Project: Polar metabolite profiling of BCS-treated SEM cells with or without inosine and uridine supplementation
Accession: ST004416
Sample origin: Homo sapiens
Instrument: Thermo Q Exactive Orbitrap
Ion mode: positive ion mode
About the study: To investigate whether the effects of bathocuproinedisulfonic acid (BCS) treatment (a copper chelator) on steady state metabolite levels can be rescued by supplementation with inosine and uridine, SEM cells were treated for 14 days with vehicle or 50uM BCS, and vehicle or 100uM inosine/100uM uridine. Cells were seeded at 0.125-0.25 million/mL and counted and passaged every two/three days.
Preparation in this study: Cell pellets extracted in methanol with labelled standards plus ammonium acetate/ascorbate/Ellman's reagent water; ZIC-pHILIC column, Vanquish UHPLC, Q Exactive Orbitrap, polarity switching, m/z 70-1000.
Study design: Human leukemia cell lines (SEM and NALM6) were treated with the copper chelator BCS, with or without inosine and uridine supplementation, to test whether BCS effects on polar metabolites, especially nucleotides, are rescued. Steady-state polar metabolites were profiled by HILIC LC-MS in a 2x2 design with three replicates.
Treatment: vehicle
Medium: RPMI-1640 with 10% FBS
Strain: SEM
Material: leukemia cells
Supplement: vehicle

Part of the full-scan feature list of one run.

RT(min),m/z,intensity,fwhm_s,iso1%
16.45,452.880,4.5e4,59,-
16.48,706.225,4.9e4,12,-
16.58,164.103,2.8e5,49,-
16.60,256.983,4.2e4,140,-
16.62,712.149,4.1e4,26,-
16.64,714.642,6.5e4,5,-
16.68,119.085,1.9e5,11,-
16.70,351.937,9.0e4,69,-
16.70,711.933,4.5e4,18,-
16.72,261.121,6.9e4,138,-
16.72,375.937,6.1e4,114,-
16.74,163.071,5.9e5,32,7
16.80,180.894,6.9e4,173,-
16.82,119.085,2.0e5,6,-
16.94,166.090,7.4e4,36,-
16.94,617.696,4.1e4,10,-
16.96,119.086,2.0e5,11,-
16.96,118.089,5.6e4,17,-
17.19,119.086,2.2e5,25,-
17.23,712.219,5.2e4,10,-
